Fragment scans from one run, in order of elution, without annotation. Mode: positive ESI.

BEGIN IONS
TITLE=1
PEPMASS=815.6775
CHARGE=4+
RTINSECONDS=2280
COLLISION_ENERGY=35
387.320 7
674.689 5
719.506 5
760.874 10
773.934 6
778.620 35
783.039 10
785.297 5
796.195 4
871.815 4
883.942 4
920.523 6
921.295 6
958.721 100
959.528 7
960.270 2
999.673 2
1014.151 6
1014.844 2
1020.119 10
1043.829 10
1289.201 2
1320.064 2
1767.822 4
1876.813 6
1922.589 3
1944.817 4
1947.354 3
1953.871 3
1967.564 7
1970.487 5
1972.265 13
1981.097 3
1987.371 5
1989.787 10
1994.273 4
END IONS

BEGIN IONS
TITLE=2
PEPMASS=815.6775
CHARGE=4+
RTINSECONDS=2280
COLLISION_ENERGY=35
685.492 3
728.054 3
778.581 8
780.444 2
788.801 3
792.755 3
800.580 5
858.403 2
900.995 3
958.660 24
1013.947 7
1019.965 8
1038.417 4
1043.861 4
1125.767 3
1780.333 21
1828.945 3
1842.234 5
1861.031 5
1884.749 3
1887.735 6
1891.380 11
1911.404 4
1921.155 8
1933.842 50
1957.761 6
1965.847 20
1968.497 6
1972.702 100
1978.813 10
1980.154 3
1982.581 61
1992.330 21
1994.005 23
1996.851 7
1997.486 5
END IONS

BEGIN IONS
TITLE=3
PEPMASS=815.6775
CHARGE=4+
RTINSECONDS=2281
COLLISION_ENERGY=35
387.248 5
719.422 9
743.762 5
758.120 3
760.699 10
765.620 11
768.791 8
774.287 3
776.642 3
778.769 72
783.253 9
783.996 2
841.202 2
871.627 3
920.951 10
958.942 100
959.842 8
1014.333 4
1020.092 11
1038.044 5
1043.873 14
1044.709 5
1824.328 3
1892.420 2
1905.343 6
1911.229 5
1923.089 15
1935.697 4
1943.079 2
1957.487 4
1968.914 3
1974.109 7
1979.623 9
1991.046 4
1994.105 3
1998.365 15
END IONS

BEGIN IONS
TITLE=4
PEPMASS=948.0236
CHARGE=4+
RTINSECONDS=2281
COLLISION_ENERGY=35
561.333 5
812.638 21
813.652 4
832.903 10
841.463 4
919.340 8
920.327 5
1025.773 4
1075.146 4
1077.226 41
1078.333 5
1109.854 23
1141.882 9
1169.704 4
1243.804 5
1354.607 3
1815.194 19
1824.179 5
1848.891 4
1892.644 3
1922.040 10
1923.109 16
1943.769 10
1958.417 12
1964.907 6
1965.978 11
1970.142 57
1976.587 100
1978.242 40
1987.606 13
1989.652 22
1991.572 7
1992.609 4
1993.588 22
1996.492 6
1999.048 89
END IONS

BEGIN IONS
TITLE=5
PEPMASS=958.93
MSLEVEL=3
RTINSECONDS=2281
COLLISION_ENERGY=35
366.980 10
462.193 8
476.477 20
494.458 8
528.633 31
566.758 21
579.372 45
607.192 37
625.885 25
627.958 13
689.828 11
692.368 27
697.467 52
701.034 17
754.677 12
760.462 12
769.060 59
784.753 49
798.458 17
800.008 100
838.450 10
858.512 11
859.554 62
860.176 39
862.847 13
868.204 38
870.411 37
882.401 20
883.260 34
888.679 33
891.517 12
897.268 44
898.655 11
915.654 64
948.413 21
949.428 39
END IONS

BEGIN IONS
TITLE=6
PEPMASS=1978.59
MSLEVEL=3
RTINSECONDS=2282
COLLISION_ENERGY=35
861.229 8
1747.002 2
1761.356 3
1819.110 100
1825.951 3
1832.840 2
1861.110 4
1893.958 3
1906.448 24
1917.032 35
1920.728 15
1924.624 6
1926.682 2
1928.721 4
1930.488 3
1934.920 6
1943.287 3
1953.722 3
1954.611 22
1958.362 7
1959.534 2
1962.145 4
1968.424 21
1974.584 2
1975.542 4
1976.837 70
END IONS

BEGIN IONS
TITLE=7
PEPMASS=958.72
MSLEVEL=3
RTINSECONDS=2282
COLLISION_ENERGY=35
571.384 18
632.100 10
653.994 45
718.497 35
786.116 51
853.734 100
887.840 29
897.669 46
925.422 5
929.435 18
941.349 45
END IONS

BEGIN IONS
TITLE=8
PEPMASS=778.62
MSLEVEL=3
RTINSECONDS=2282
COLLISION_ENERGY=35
298.227 3
468.851 4
599.738 5
634.624 11
641.178 27
715.095 6
719.255 78
720.783 4
733.170 13
741.945 9
743.427 10
756.802 14
760.769 100
761.868 11
END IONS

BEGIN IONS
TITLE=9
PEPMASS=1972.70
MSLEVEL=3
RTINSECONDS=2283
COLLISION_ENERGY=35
1796.739 3
1804.206 30
1838.063 11
1850.902 2
1866.254 11
1886.860 4
1897.336 3
1899.813 55
1913.899 11
1918.470 4
1920.290 2
1924.585 100
1935.178 2
1939.191 2
1942.086 15
1944.195 32
1946.422 4
1948.683 3
1951.289 41
1961.073 16
END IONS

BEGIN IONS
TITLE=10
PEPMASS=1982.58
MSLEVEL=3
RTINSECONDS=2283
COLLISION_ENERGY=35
1705.957 2
1825.139 3
1827.368 15
1828.221 10
1862.149 2
1874.680 3
1887.324 6
1891.192 10
1898.955 13
1903.627 86
1935.491 66
1936.190 16
1939.049 13
1945.973 5
1950.266 100
1957.696 29
1964.576 9
1970.086 21
1979.914 27
END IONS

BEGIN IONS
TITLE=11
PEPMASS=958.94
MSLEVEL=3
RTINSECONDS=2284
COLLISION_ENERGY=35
280.131 15
607.389 29
648.659 15
653.898 29
692.642 16
722.404 20
734.958 19
784.853 27
792.875 15
794.183 36
802.692 50
815.981 17
839.561 30
842.524 23
854.053 59
859.673 55
860.449 57
864.702 17
867.956 16
878.871 16
882.545 32
885.899 46
891.960 63
894.178 17
895.009 27
897.626 89
900.292 32
911.768 20
914.538 33
915.448 56
916.473 33
921.579 20
932.564 19
935.525 15
941.279 46
947.263 100
END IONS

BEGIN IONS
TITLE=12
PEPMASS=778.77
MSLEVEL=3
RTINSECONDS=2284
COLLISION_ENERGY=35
238.157 3
281.355 4
293.172 4
334.183 6
631.332 4
640.965 11
675.578 3
680.026 13
690.949 30
713.260 5
719.609 22
724.412 28
729.159 6
730.809 14
733.836 4
743.837 34
756.795 100
758.200 3
761.035 83
766.415 6
END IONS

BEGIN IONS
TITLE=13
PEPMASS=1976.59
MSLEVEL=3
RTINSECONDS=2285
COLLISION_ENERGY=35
1741.195 3
1831.429 2
1837.700 8
1842.238 46
1879.397 4
1883.334 32
1885.456 8
1904.171 3
1921.292 4
1933.576 3
1935.334 9
1941.485 8
1944.922 5
1948.750 60
1955.093 2
1958.507 73
1960.029 2
1974.765 100
END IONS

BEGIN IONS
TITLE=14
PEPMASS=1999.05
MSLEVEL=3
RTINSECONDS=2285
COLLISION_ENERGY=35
1791.262 3
1844.783 2
1886.820 8
1909.815 20
1944.487 30
1946.908 61
1951.336 3
1960.500 2
1970.864 4
1976.988 5
1980.706 3
1987.822 4
1989.967 100
1992.424 2
1993.981 19
1994.651 4
1996.809 5
END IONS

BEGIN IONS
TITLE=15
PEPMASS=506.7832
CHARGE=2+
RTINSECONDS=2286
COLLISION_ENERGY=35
197.068 4
312.210 13
399.712 4
435.394 5
449.316 37
473.319 3
477.671 2
488.927 2
497.872 12
601.131 3
602.366 3
654.402 4
701.452 56
702.562 4
797.519 3
879.511 6
897.569 100
898.681 6
END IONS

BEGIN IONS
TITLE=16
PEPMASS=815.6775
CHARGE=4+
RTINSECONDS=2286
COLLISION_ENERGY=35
387.211 7
711.588 4
751.804 4
758.238 6
760.935 7
765.651 4
768.807 21
778.581 66
779.727 8
781.025 5
783.116 10
786.162 4
794.327 7
871.577 7
897.358 5
920.716 18
928.883 4
958.727 100
959.549 6
1014.308 7
1019.987 10
1043.672 18
1931.637 5
1941.831 4
1952.556 6
1959.829 54
1962.337 15
1963.031 11
1967.750 6
1970.125 5
1972.387 19
1980.665 10
1984.912 25
1988.967 14
1995.231 5
1997.670 8
END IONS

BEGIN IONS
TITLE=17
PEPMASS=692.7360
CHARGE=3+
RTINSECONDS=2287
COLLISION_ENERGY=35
645.789 39
653.881 4
817.377 2
866.665 2
1871.089 13
1900.610 13
1914.587 6
1920.253 3
1921.470 7
1935.447 4
1958.578 100
1963.934 8
1971.873 5
1976.086 2
1983.938 20
1991.307 8
1999.296 5
END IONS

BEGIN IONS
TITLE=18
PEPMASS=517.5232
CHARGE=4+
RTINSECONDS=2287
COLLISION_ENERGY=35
356.420 8
399.526 6
407.952 13
412.965 10
413.863 6
421.946 12
447.013 13
448.964 32
464.052 5
468.757 9
477.712 17
478.379 7
485.256 5
486.367 12
504.582 6
505.611 8
508.568 11
549.016 100
568.778 7
587.144 6
604.395 13
613.430 53
614.069 39
615.413 6
661.269 6
670.029 20
682.627 5
729.504 8
896.490 6
1817.826 5
1819.018 6
1936.630 14
1968.426 15
1971.342 7
1993.380 10
1996.371 7
END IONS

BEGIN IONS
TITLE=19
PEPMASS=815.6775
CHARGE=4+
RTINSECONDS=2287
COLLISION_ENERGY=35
719.739 5
760.870 10
765.100 5
768.893 24
774.057 7
778.681 78
782.885 6
787.134 5
793.376 5
800.015 5
801.311 4
802.369 5
884.509 7
891.397 4
921.006 14
938.501 5
958.862 100
960.139 5
966.106 5
988.168 4
1014.481 13
1018.366 5
1019.623 5
1020.379 21
1043.939 24
1922.141 4
1926.374 14
1928.491 20
1952.899 33
1956.901 5
1960.566 9
1975.185 6
1977.398 54
1982.887 51
1991.718 22
1996.120 20
END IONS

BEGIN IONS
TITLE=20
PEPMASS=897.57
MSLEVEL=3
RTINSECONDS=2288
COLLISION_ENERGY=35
673.474 2
684.336 4
701.588 5
869.639 100
879.608 2
880.646 4
END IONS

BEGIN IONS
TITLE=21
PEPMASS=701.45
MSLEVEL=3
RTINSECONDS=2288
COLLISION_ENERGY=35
503.274 4
574.478 5
601.564 6
602.516 30
657.317 3
673.493 100
684.422 4
END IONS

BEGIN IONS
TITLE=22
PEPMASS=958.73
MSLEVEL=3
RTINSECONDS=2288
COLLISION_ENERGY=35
327.659 8
555.422 74
566.373 17
582.283 35
602.805 9
627.208 100
654.787 15
657.700 40
658.659 28
684.116 13
698.050 88
760.796 76
811.303 8
841.730 20
855.717 62
862.231 34
868.962 21
889.291 9
903.193 51
925.842 53
929.745 81
943.340 97
946.961 85
END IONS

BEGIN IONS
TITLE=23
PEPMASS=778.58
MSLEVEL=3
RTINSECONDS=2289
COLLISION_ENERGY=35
232.962 27
298.007 7
512.478 6
561.470 31
656.524 11
703.678 45
756.461 100
760.640 39
END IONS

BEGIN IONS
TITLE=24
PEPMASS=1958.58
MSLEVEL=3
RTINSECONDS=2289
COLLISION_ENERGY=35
1731.847 3
1732.971 8
1754.639 3
1778.962 3
1812.659 5
1816.588 100
1825.730 3
1830.131 3
1830.855 21
1835.324 5
1841.889 46
1844.895 7
1854.476 10
1862.794 75
1875.124 3
1898.901 15
1900.342 2
1903.986 3
1910.214 3
1913.271 75
1917.245 20
1918.528 8
1923.798 4
1925.635 11
1930.147 16
1930.874 4
1932.698 4
1934.369 5
1936.247 96
1940.941 17
1942.843 2
1945.828 2
1946.583 9
1949.719 50
1952.730 30
1954.603 6
END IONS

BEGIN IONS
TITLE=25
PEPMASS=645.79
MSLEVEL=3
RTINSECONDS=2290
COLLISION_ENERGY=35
231.368 10
308.010 6
308.745 5
345.503 23
380.725 32
389.338 17
403.468 20
416.020 9
417.239 14
419.712 6
436.460 2
437.295 11
438.385 82
439.325 13
447.056 100
465.375 68
499.985 8
521.945 43
530.554 13
572.498 43
593.928 12
595.096 13
598.960 15
601.578 3
607.380 77
630.660 27
634.081 42
END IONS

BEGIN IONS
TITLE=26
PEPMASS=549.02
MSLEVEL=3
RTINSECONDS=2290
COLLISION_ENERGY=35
199.341 2
425.337 2
449.007 100
521.679 5
539.973 8
END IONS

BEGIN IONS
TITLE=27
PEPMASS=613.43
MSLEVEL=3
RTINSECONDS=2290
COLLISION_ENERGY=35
416.220 3
432.270 3
448.773 13
505.195 5
522.598 5
566.358 2
587.385 4
596.215 13
602.127 5
604.644 100
END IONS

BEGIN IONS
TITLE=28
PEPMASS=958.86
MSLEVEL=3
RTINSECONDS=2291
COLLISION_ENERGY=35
533.598 41
580.413 58
732.531 49
865.977 71
889.633 84
891.921 100
END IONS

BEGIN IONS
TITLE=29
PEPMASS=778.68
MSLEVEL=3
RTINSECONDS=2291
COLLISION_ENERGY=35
760.802 100
END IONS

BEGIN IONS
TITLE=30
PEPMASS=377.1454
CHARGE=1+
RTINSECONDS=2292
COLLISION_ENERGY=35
243.093 100
359.186 24
END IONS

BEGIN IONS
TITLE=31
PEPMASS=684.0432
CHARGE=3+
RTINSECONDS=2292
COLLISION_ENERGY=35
479.393 2
486.498 2
497.214 4
536.231 2
584.581 25
597.322 4
639.203 3
640.138 3
641.249 2
650.383 3
651.458 2
661.838 4
665.763 2
666.555 10
667.350 13
668.363 7
672.375 100
673.478 3
674.507 9
675.196 2
740.206 7
768.702 52
769.587 4
819.280 9
847.804 24
870.772 5
904.434 7
1167.828 3
1840.241 3
1874.247 11
1913.415 2
1946.613 9
1948.509 4
1988.575 2
1990.481 5
1996.513 11
END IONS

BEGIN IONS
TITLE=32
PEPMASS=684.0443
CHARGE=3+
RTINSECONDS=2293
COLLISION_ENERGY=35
339.103 3
536.255 3
554.300 3
584.365 14
585.170 13
597.273 3
639.649 8
640.651 3
649.468 3
665.343 3
666.444 14
667.346 12
668.387 5
672.256 100
673.073 5
674.550 15
740.011 7
768.617 39
819.236 7
847.708 22
870.717 5
875.102 3
904.357 7
1766.943 4
1884.500 9
1910.826 7
1922.244 4
1945.288 3
1957.441 3
1968.253 8
1988.321 17
1988.947 17
1993.586 8
1996.415 5
1998.803 20
1999.805 9
END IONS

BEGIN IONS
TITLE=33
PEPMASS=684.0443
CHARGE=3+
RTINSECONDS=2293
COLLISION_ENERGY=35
497.373 5
536.835 3
584.628 23
585.416 4
635.329 4
640.528 5
641.339 5
666.484 3
667.261 13
668.371 5
672.268 100
672.928 34
673.835 6
674.637 8
675.501 5
740.108 7
768.719 50
769.665 9
819.237 12
838.952 5
847.516 18
848.241 20
870.479 4
871.609 3
904.357 6
1806.103 12
1912.737 6
1934.621 7
1944.226 4
1956.782 4
1976.682 8
1978.824 4
1987.477 17
1989.672 5
1997.263 18
1999.104 6
END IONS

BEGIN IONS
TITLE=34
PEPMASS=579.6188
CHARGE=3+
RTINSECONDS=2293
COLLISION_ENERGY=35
530.233 3
673.023 3
702.456 4
737.940 13
738.673 2
762.034 3
785.816 2
794.654 100
795.486 2
END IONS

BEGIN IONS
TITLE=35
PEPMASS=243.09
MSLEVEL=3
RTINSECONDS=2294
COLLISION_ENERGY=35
172.088 100
198.084 59
200.035 69
216.167 14
226.084 59
END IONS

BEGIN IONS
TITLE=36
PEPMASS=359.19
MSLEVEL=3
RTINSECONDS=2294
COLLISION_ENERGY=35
157.115 4
159.987 5
170.002 16
189.938 5
197.112 3
197.730 12
199.915 12
218.966 6
230.106 7
242.105 3
243.130 100
244.301 20
252.056 4
258.148 6
267.022 9
271.209 3
281.004 32
297.412 14
316.253 63
323.334 2
341.274 56
END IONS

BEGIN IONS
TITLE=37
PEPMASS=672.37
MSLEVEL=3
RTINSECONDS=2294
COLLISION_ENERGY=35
227.031 9
270.305 4
277.859 7
378.994 7
415.943 5
424.443 9
436.422 4
486.391 17
486.999 17
517.185 8
536.089 25
537.461 9
540.866 7
549.420 6
559.500 34
563.953 8
566.563 5
584.528 40
590.906 6
597.319 20
597.919 8
604.771 6
609.502 5
621.477 42
622.494 11
623.842 6
624.629 5
630.913 5
635.240 19
644.729 17
645.932 12
649.305 100
650.284 79
657.861 8
661.149 16
662.287 5
END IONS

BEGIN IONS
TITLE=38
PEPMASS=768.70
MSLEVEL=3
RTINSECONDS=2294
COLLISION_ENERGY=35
341.394 3
485.732 8
562.832 10
584.721 100
635.502 13
645.478 8
672.562 46
674.747 30
683.509 64
695.494 9
705.124 2
END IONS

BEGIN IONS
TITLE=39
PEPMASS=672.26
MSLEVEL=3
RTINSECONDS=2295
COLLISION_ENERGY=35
197.069 8
213.373 9
300.290 3
403.378 9
422.701 13
436.148 5
464.461 4
467.509 7
468.594 9
479.257 2
479.978 2
508.311 6
518.521 2
519.376 15
536.247 24
559.696 47
575.543 10
584.787 48
597.112 7
603.389 4
604.394 3
617.783 8
621.520 50
631.403 2
632.474 5
644.618 10
649.494 100
END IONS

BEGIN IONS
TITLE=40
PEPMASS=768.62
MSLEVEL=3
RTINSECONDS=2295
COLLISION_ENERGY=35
412.633 2
565.668 18
576.241 11
584.411 55
639.991 4
667.348 2
674.688 41
683.575 100
684.534 3
747.087 2
759.734 9
END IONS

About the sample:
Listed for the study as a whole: food metagenome, blank sample
MS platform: LTQ-FT (Thermo Fisher Scientific)
Sample: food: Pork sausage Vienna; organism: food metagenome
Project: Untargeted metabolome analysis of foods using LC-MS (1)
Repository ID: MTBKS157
